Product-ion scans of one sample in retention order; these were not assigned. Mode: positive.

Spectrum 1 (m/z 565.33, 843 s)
133.086 / 1000; 197.117 / 354; 227.200 / 342; 241.143 / 327; 177.113 / 259;
211.148 / 241; 535.315 / 204; 179.107 / 176; 169.101 / 162; 173.060 / 138

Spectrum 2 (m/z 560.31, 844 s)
217.086 / 1000; 133.086 / 347; 175.075 / 181; 189.091 / 178; 218.089 / 142;
173.060 / 142; 239.127 / 131; 177.113 / 78; 219.103 / 63; 167.070 / 61

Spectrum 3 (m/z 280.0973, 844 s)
179.000 / 1000; 149.023 / 571; 118.943 / 524; 160.989 / 450; 136.953 / 395;
57.071 / 95; 180.003 / 68; 90.948 / 68; 150.027 / 54; 177.005 / 35

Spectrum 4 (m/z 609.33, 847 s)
355.070 / 1000; 285.009 / 771; 133.086 / 637; 211.148 / 635; 239.095 / 494;
299.061 / 471; 241.143 / 435; 197.117 / 391; 169.101 / 355; 227.200 / 347

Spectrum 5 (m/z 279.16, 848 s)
179.000 / 1000; 160.990 / 449; 149.023 / 428; 118.943 / 162; 136.953 / 142;
180.003 / 64; 177.005 / 47; 150.027 / 39; 90.948 / 31

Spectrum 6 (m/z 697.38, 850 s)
241.143 / 1000; 197.117 / 754; 211.148 / 754; 179.107 / 435; 169.101 / 413;
227.200 / 343; 151.112 / 252; 239.127 / 213; 177.112 / 189; 173.060 / 187

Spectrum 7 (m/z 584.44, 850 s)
227.201 / 1000; 133.086 / 360; 228.204 / 165; 211.148 / 128; 173.060 / 105;
287.127 / 102; 177.113 / 95; 285.112 / 80; 169.101 / 74; 197.096 / 73

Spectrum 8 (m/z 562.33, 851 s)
133.086 / 1000; 175.075 / 581; 197.117 / 361; 239.128 / 350; 241.143 / 303;
217.086 / 289; 177.112 / 254; 219.102 / 203; 173.060 / 194; 195.101 / 165

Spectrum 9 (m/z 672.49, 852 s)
227.201 / 1000; 211.148 / 365; 169.101 / 214; 255.138 / 165; 228.204 / 157;
173.060 / 145; 177.112 / 109; 287.128 / 101; 285.112 / 90; 241.144 / 86

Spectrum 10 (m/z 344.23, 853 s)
98.985 / 1000; 174.992 / 368; 89.060 / 181; 133.086 / 127; 176.989 / 80;
251.000 / 49; 252.997 / 30

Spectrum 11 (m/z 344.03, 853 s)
98.985 / 1000; 174.992 / 373; 89.060 / 153; 133.086 / 116; 176.989 / 79;
251.000 / 52

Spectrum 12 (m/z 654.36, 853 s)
211.148 / 1000; 169.101 / 548; 241.143 / 478; 227.200 / 449; 197.117 / 364;
221.133 / 231; 179.107 / 224; 255.138 / 184; 283.169 / 171; 212.152 / 170

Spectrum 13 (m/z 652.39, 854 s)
211.148 / 1000; 241.143 / 766; 197.117 / 694; 169.101 / 519; 239.126 / 478;
179.107 / 340; 221.133 / 258; 175.076 / 240; 255.138 / 235; 177.113 / 187

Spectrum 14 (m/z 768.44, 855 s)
113.060 / 1000; 133.086 / 381; 736.412 / 376; 491.286 / 174; 737.416 / 169;
582.314 / 152; 173.060 / 134; 509.299 / 125; 706.401 / 121; 459.260 / 95

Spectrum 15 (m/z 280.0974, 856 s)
179.000 / 1000; 149.023 / 624; 118.943 / 509; 160.990 / 469; 136.953 / 410;
57.071 / 105; 90.948 / 75; 180.003 / 68; 150.027 / 59; 177.005 / 38

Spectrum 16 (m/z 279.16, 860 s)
179.000 / 1000; 149.023 / 530; 160.989 / 442; 118.943 / 179; 136.953 / 142;
180.002 / 58; 150.027 / 50; 177.005 / 47; 197.011 / 32

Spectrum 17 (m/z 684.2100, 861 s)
359.028 / 1000; 360.029 / 326; 239.095 / 241; 225.043 / 239; 355.070 / 211;
285.010 / 201; 299.062 / 187; 367.211 / 167; 173.060 / 165; 177.113 / 156

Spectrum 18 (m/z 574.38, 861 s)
143.107 / 1000; 133.086 / 896; 177.113 / 213; 367.212 / 204; 167.070 / 196;
173.060 / 139; 179.107 / 95; 197.117 / 93; 144.110 / 88; 239.128 / 88

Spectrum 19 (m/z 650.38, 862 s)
239.128 / 1000; 241.143 / 788; 197.117 / 623; 195.101 / 297; 179.107 / 291;
173.060 / 175; 151.112 / 169; 177.091 / 148; 367.211 / 141; 240.131 / 141

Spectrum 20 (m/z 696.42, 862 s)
241.143 / 1000; 197.117 / 773; 239.127 / 752; 179.107 / 375; 151.112 / 240;
195.102 / 226; 242.147 / 155; 240.131 / 147; 173.060 / 140; 177.091 / 134

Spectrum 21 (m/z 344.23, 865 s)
98.985 / 1000; 174.992 / 377; 89.060 / 137; 133.086 / 102; 176.989 / 80;
251.000 / 55; 252.997 / 31

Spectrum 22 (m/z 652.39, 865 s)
113.060 / 1000; 197.117 / 265; 241.143 / 251; 133.086 / 245; 239.128 / 196;
179.107 / 137; 105.034 / 113; 151.112 / 90; 195.101 / 79; 114.063 / 75

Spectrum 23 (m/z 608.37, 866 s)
133.086 / 1000; 241.143 / 996; 197.117 / 982; 355.070 / 873; 239.127 / 717;
285.009 / 602; 179.107 / 456; 239.095 / 432; 299.062 / 431; 195.102 / 284

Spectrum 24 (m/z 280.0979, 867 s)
179.000 / 1000; 149.023 / 686; 118.943 / 506; 160.989 / 481; 136.953 / 427;
57.071 / 114; 90.948 / 77; 180.002 / 73; 150.027 / 68; 177.005 / 42

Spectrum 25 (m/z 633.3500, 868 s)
239.128 / 1000; 133.086 / 990; 241.143 / 792; 197.117 / 446; 179.107 / 316;
177.112 / 268; 173.060 / 232; 151.112 / 225; 195.102 / 211; 175.076 / 198

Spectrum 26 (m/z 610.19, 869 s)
355.070 / 1000; 285.009 / 851; 133.086 / 771; 241.143 / 663; 197.117 / 638;
299.062 / 508; 239.095 / 480; 227.200 / 465; 356.070 / 335; 179.107 / 293

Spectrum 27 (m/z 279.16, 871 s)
179.000 / 1000; 149.023 / 469; 160.990 / 462; 118.943 / 178; 136.953 / 143;
180.003 / 63; 177.005 / 46; 150.027 / 46; 197.011 / 33

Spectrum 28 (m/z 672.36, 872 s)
227.201 / 1000; 285.112 / 455; 239.106 / 201; 228.204 / 160; 173.060 / 139;
177.112 / 126; 286.115 / 93; 287.128 / 84; 195.081 / 83; 169.101 / 78

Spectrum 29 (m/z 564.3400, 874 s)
133.086 / 1000; 197.117 / 630; 241.143 / 563; 239.128 / 441; 179.107 / 277;
535.312 / 249; 177.112 / 246; 175.075 / 200; 195.102 / 183; 534.267 / 171

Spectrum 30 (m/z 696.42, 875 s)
239.128 / 1000; 241.143 / 700; 197.117 / 521; 195.102 / 283; 179.107 / 253;
240.131 / 198; 177.091 / 170; 151.112 / 144; 149.096 / 119; 242.147 / 106

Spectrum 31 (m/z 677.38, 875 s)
113.060 / 1000; 239.128 / 323; 133.086 / 192; 241.143 / 133; 197.117 / 76;
177.091 / 71; 195.101 / 70; 105.034 / 70; 179.107 / 64; 114.063 / 62

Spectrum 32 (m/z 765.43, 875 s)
113.060 / 1000; 239.128 / 317; 133.086 / 189; 241.143 / 178; 197.117 / 83;
177.091 / 76; 179.107 / 69; 149.096 / 59; 114.063 / 54; 195.102 / 54

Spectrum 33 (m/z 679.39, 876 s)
239.128 / 1000; 241.143 / 644; 197.117 / 296; 179.107 / 227; 240.131 / 200;
173.060 / 184; 195.102 / 179; 151.112 / 176; 177.091 / 169; 149.096 / 151

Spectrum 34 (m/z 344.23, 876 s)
98.985 / 1000; 174.992 / 374; 89.060 / 145; 133.086 / 113; 176.989 / 81;
251.000 / 52

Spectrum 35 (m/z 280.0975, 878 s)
179.000 / 1000; 149.023 / 640; 118.943 / 556; 160.990 / 469; 136.953 / 399;
57.071 / 107; 180.003 / 77; 90.948 / 70; 150.027 / 63; 177.005 / 38

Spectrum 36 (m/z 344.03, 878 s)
98.985 / 1000; 174.992 / 384; 89.060 / 119; 133.086 / 88; 176.989 / 74;
251.000 / 50

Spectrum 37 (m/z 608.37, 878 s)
239.127 / 1000; 241.143 / 937; 197.117 / 926; 355.069 / 743; 133.086 / 612;
285.009 / 427; 179.107 / 414; 299.061 / 372; 195.102 / 343; 239.095 / 342

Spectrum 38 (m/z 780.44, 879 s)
239.128 / 1000; 718.402 / 549; 762.428 / 537; 780.440 / 298; 763.432 / 286;
608.329 / 235; 195.101 / 225; 517.303 / 192; 732.431 / 173; 535.317 / 168

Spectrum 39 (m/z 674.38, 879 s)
227.201 / 1000; 228.204 / 207; 173.060 / 153; 177.112 / 143; 287.127 / 135;
241.144 / 117; 197.096 / 110; 239.128 / 90; 167.070 / 89; 197.117 / 88

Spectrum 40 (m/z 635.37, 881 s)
239.128 / 1000; 241.143 / 460; 133.086 / 356; 197.117 / 244; 195.102 / 222;
240.131 / 190; 179.106 / 188; 177.091 / 175; 149.096 / 144; 151.112 / 140

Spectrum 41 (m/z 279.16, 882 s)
179.000 / 1000; 149.023 / 783; 160.989 / 431; 118.943 / 171; 136.953 / 135;
150.027 / 72; 180.003 / 63; 177.005 / 48; 226.894 / 38; 197.011 / 35

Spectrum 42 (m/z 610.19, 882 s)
241.143 / 1000; 197.117 / 898; 355.070 / 861; 285.009 / 764; 133.086 / 714;
299.061 / 474; 227.200 / 447; 179.107 / 424; 239.095 / 406; 356.070 / 297

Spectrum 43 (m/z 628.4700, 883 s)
227.201 / 1000; 133.086 / 315; 228.204 / 166; 173.060 / 120; 287.128 / 117;
177.113 / 89; 197.096 / 80; 225.091 / 63; 215.107 / 60; 285.112 / 52

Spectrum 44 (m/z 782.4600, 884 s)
241.143 / 1000; 197.117 / 700; 718.402 / 418; 179.107 / 336; 719.405 / 192;
239.128 / 142; 503.286 / 113; 520.314 / 78; 700.392 / 77; 521.302 / 77

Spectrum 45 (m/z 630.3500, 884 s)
227.201 / 1000; 133.086 / 473; 228.204 / 207; 287.128 / 165; 173.060 / 146;
197.096 / 133; 177.113 / 123; 225.091 / 95; 215.107 / 94; 241.144 / 81

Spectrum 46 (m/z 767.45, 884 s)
241.143 / 1000; 197.117 / 366; 179.107 / 278; 242.147 / 163; 736.413 / 148;
173.060 / 125; 239.128 / 86; 167.070 / 70; 177.112 / 69; 737.418 / 62

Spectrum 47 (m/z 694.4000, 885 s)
241.143 / 1000; 197.117 / 673; 239.128 / 602; 179.107 / 339; 195.102 / 181;
151.112 / 173; 177.091 / 97; 240.131 / 79; 149.096 / 66; 169.122 / 62

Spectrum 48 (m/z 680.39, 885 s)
241.143 / 1000; 197.117 / 423; 179.107 / 352; 151.112 / 263; 242.147 / 217;
239.127 / 124; 173.060 / 120; 225.111 / 80; 177.113 / 68; 198.121 / 64

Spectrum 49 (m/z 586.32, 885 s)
227.200 / 1000; 133.086 / 597; 287.127 / 236; 228.204 / 211; 177.112 / 163;
197.096 / 151; 173.060 / 147; 225.091 / 142; 215.107 / 117; 165.073 / 104

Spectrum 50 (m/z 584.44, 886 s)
227.201 / 1000; 133.086 / 358; 228.204 / 154; 287.128 / 143; 173.060 / 109;
197.096 / 95; 177.113 / 90; 225.092 / 76; 215.107 / 65; 169.101 / 60

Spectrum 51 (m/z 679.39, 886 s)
241.143 / 1000; 197.117 / 428; 179.107 / 355; 239.127 / 238; 151.112 / 236;
242.147 / 161; 173.060 / 84; 169.122 / 64; 225.111 / 64; 198.121 / 48

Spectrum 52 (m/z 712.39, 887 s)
295.169 / 1000; 413.195 / 765; 395.184 / 735; 173.060 / 564; 323.163 / 563;
177.113 / 500; 241.142 / 406; 239.127 / 376; 293.139 / 358; 167.071 / 354

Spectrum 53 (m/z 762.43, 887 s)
227.200 / 1000; 241.143 / 458; 197.096 / 383; 239.128 / 337; 225.090 / 327;
197.117 / 324; 287.128 / 305; 225.112 / 260; 177.112 / 255; 173.060 / 240

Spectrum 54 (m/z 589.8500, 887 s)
239.128 / 1000; 133.086 / 294; 241.144 / 287; 195.102 / 234; 177.090 / 193;
197.117 / 177; 240.131 / 157; 149.096 / 146; 179.107 / 129; 151.112 / 87

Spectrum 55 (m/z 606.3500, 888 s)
239.128 / 1000; 195.102 / 374; 241.144 / 217; 197.117 / 201; 177.091 / 166;
240.131 / 151; 149.096 / 104; 179.107 / 86; 133.086 / 83; 175.076 / 50

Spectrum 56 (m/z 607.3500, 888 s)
239.128 / 1000; 195.102 / 377; 241.143 / 321; 197.117 / 273; 177.091 / 176;
240.131 / 169; 179.107 / 113; 149.096 / 108; 133.086 / 102; 151.112 / 67

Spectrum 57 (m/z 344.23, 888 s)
98.985 / 1000; 174.992 / 375; 89.060 / 234; 133.086 / 169; 176.989 / 80;
251.000 / 51; 177.112 / 32

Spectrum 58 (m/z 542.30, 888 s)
113.060 / 1000; 227.200 / 884; 133.086 / 536; 287.127 / 231; 197.096 / 210;
228.204 / 170; 225.091 / 159; 177.112 / 138; 215.107 / 124; 173.060 / 112

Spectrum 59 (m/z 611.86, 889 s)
133.086 / 1000; 355.070 / 853; 285.009 / 842; 227.200 / 798; 299.061 / 526;
239.095 / 504; 241.143 / 478; 197.117 / 417; 356.070 / 371; 197.096 / 273

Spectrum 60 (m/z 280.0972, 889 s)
179.000 / 1000; 149.023 / 984; 118.943 / 512; 160.990 / 448; 136.953 / 401;
57.071 / 151; 150.027 / 98; 90.948 / 77; 180.002 / 66; 226.894 / 58

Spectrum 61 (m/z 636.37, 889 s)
241.143 / 1000; 197.117 / 493; 179.107 / 371; 151.112 / 278; 133.086 / 224;
242.147 / 172; 239.128 / 116; 173.060 / 82; 169.122 / 68; 198.121 / 68

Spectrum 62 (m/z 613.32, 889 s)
227.201 / 1000; 133.086 / 803; 611.304 / 726; 613.319 / 654; 285.009 / 377;
355.070 / 314; 356.070 / 300; 357.067 / 261; 197.096 / 250; 239.094 / 246

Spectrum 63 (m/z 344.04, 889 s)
98.985 / 1000; 174.992 / 379; 89.060 / 171; 133.086 / 126; 176.989 / 75;
251.000 / 52

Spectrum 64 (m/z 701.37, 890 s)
701.372 / 1000; 227.200 / 277; 197.096 / 101; 241.143 / 95; 269.153 / 88;
173.060 / 85; 177.113 / 75; 225.091 / 72; 169.101 / 71; 197.117 / 67

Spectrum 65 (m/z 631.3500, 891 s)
133.086 / 1000; 239.128 / 623; 197.096 / 550; 287.127 / 524; 225.091 / 512;
227.200 / 358; 215.107 / 332; 259.133 / 281; 169.101 / 260; 269.117 / 257

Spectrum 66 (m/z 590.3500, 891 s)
239.128 / 1000; 241.143 / 632; 197.117 / 340; 179.107 / 250; 195.102 / 233;
133.086 / 206; 177.090 / 181; 240.131 / 161; 151.112 / 156; 149.096 / 123

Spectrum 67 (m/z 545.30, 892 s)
113.060 / 1000; 239.128 / 281; 133.086 / 250; 241.143 / 89; 195.102 / 85;
197.117 / 72; 179.107 / 58; 114.063 / 57; 177.089 / 57; 177.114 / 51

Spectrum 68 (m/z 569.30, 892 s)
227.200 / 1000; 133.086 / 777; 569.296 / 355; 567.277 / 314; 197.096 / 211;
177.114 / 161; 173.060 / 154; 228.204 / 153; 215.107 / 149; 225.090 / 131

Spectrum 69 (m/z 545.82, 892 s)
113.060 / 1000; 239.128 / 362; 133.086 / 227; 241.143 / 125; 195.102 / 109;
197.117 / 93; 179.107 / 83; 177.090 / 77; 114.063 / 63; 149.096 / 60

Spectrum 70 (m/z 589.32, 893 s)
239.128 / 1000; 241.143 / 987; 197.117 / 519; 179.107 / 405; 133.086 / 358;
151.112 / 279; 195.102 / 243; 177.090 / 175; 240.131 / 163; 149.096 / 146

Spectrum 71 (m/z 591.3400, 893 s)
241.143 / 1000; 239.128 / 617; 197.117 / 589; 179.107 / 441; 285.009 / 363;
151.112 / 312; 133.086 / 279; 355.070 / 193; 242.147 / 172; 195.101 / 153

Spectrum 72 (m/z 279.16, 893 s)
179.000 / 1000; 160.990 / 461; 149.023 / 459; 118.943 / 181; 136.953 / 137;
180.003 / 61; 177.005 / 48; 150.027 / 42; 197.011 / 32

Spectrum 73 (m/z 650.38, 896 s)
241.143 / 1000; 197.117 / 902; 179.107 / 359; 151.112 / 202; 239.128 / 97;
169.122 / 67; 195.102 / 36

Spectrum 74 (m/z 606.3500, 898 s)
197.117 / 1000; 241.143 / 980; 179.107 / 354; 151.112 / 190; 239.128 / 156;
133.086 / 105; 169.122 / 72; 195.102 / 61

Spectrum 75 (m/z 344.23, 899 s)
98.985 / 1000; 174.992 / 375; 89.060 / 141; 133.086 / 105; 176.989 / 78;
251.000 / 48

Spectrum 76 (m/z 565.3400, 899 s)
241.143 / 1000; 197.117 / 916; 179.107 / 438; 133.086 / 402; 227.200 / 364;
534.267 / 234; 151.112 / 207; 239.127 / 193; 242.147 / 164; 198.121 / 147

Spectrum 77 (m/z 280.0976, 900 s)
149.023 / 1000; 179.000 / 821; 118.943 / 403; 160.990 / 347; 136.953 / 318;
57.071 / 160; 150.027 / 104; 90.948 / 61; 180.003 / 59; 226.894 / 37

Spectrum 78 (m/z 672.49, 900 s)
227.200 / 1000; 228.204 / 158; 173.060 / 150; 177.112 / 80; 211.148 / 71;
287.127 / 70; 239.128 / 69; 197.096 / 66; 167.070 / 60; 241.143 / 59

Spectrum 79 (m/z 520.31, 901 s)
113.060 / 1000; 299.061 / 649; 239.128 / 586; 133.086 / 421; 197.117 / 332;
195.102 / 304; 241.143 / 229; 167.056 / 206; 300.062 / 185; 344.976 / 141

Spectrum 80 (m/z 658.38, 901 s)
227.200 / 1000; 269.154 / 918; 315.159 / 713; 359.185 / 604; 173.060 / 374;
167.070 / 310; 177.112 / 278; 228.204 / 264; 241.142 / 245; 287.164 / 242

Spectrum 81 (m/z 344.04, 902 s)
98.985 / 1000; 174.992 / 386; 89.060 / 170; 133.086 / 130; 176.989 / 83;
251.000 / 52

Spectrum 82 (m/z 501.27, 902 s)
113.060 / 1000; 239.128 / 242; 133.086 / 204; 195.102 / 101; 177.091 / 72;
114.063 / 62; 105.034 / 59; 197.117 / 58; 241.143 / 54; 149.096 / 48

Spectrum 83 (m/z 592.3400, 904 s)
241.143 / 1000; 197.117 / 687; 285.009 / 515; 179.107 / 472; 151.112 / 315;
133.086 / 276; 355.070 / 266; 299.062 / 190; 239.095 / 166; 242.147 / 164

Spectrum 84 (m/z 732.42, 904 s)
113.060 / 1000; 133.086 / 429; 105.034 / 213; 702.406 / 179; 173.060 / 141;
177.112 / 79; 211.148 / 74; 167.070 / 71; 255.138 / 64; 239.127 / 61

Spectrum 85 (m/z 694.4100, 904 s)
241.143 / 1000; 197.117 / 726; 239.128 / 713; 179.107 / 405; 173.060 / 354;
151.112 / 270; 175.075 / 247; 177.112 / 237; 167.070 / 204; 195.102 / 183

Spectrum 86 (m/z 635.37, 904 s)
241.143 / 1000; 133.086 / 925; 197.117 / 590; 179.107 / 447; 173.060 / 435;
239.127 / 328; 151.112 / 302; 177.112 / 237; 167.071 / 225; 175.076 / 175

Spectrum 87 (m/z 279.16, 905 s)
179.000 / 1000; 160.989 / 456; 149.023 / 456; 118.943 / 177; 136.953 / 133;
180.003 / 62; 177.005 / 47; 150.027 / 43; 90.948 / 30

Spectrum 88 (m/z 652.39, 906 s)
113.060 / 1000; 197.117 / 278; 133.086 / 271; 241.143 / 248; 105.034 / 139;
179.107 / 138; 151.112 / 100; 239.127 / 93; 175.076 / 61; 114.063 / 60

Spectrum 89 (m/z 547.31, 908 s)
241.143 / 1000; 197.117 / 856; 179.107 / 568; 133.086 / 463; 151.112 / 380;
173.060 / 152; 114.063 / 150; 242.147 / 143; 123.117 / 122; 175.075 / 121

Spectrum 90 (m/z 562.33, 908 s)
197.117 / 1000; 241.143 / 756; 179.107 / 324; 151.112 / 172; 133.086 / 143;
239.128 / 70; 169.122 / 65; 123.117 / 46; 177.112 / 37; 173.060 / 35

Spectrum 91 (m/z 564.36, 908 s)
197.117 / 1000; 241.143 / 796; 179.107 / 347; 151.112 / 181; 133.086 / 137;
198.121 / 126; 242.147 / 120; 169.122 / 71; 535.313 / 61; 123.117 / 53

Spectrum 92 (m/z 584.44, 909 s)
227.201 / 1000; 133.086 / 304; 228.204 / 173; 173.060 / 126; 177.113 / 87;
197.117 / 65; 167.071 / 60; 241.143 / 56; 197.096 / 55; 287.127 / 53

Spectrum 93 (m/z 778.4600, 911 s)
762.429 / 1000; 608.330 / 365; 517.303 / 264; 732.434 / 262; 534.330 / 250;
367.212 / 244; 173.060 / 197; 241.143 / 183; 535.314 / 178; 716.387 / 170

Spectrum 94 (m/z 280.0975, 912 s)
179.000 / 1000; 149.023 / 545; 118.943 / 483; 160.990 / 478; 136.953 / 433;
57.071 / 83; 90.948 / 72; 180.003 / 69; 150.027 / 57; 177.005 / 39

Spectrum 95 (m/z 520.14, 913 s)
197.117 / 1000; 113.060 / 967; 241.143 / 764; 299.061 / 613; 133.086 / 359;
179.107 / 335; 167.056 / 196; 151.112 / 194; 300.062 / 176; 344.976 / 146

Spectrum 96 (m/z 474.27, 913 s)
113.060 / 1000; 133.086 / 799; 239.128 / 371; 195.102 / 252; 197.117 / 215;
177.112 / 164; 105.034 / 149; 241.144 / 118; 175.076 / 116; 177.091 / 83

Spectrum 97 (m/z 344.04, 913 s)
98.985 / 1000; 174.992 / 377; 89.060 / 226; 133.086 / 171; 176.989 / 72;
251.000 / 52; 177.112 / 31

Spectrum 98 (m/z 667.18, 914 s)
359.028 / 1000; 173.060 / 345; 360.029 / 323; 175.076 / 246; 167.070 / 240;
285.010 / 234; 177.112 / 225; 413.195 / 219; 239.128 / 217; 167.056 / 194

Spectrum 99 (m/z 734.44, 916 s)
702.407 / 1000; 703.411 / 454; 704.421 / 448; 173.060 / 364; 177.112 / 288;
367.212 / 256; 241.143 / 247; 239.127 / 204; 197.117 / 181; 435.239 / 177

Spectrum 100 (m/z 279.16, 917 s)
179.000 / 1000; 149.023 / 565; 160.990 / 418; 118.943 / 156; 136.953 / 145;
180.003 / 64; 150.027 / 55; 177.005 / 50; 226.894 / 39; 197.011 / 35

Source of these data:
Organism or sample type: Theonella swinhoei
Instrument: Q Exactive
Sample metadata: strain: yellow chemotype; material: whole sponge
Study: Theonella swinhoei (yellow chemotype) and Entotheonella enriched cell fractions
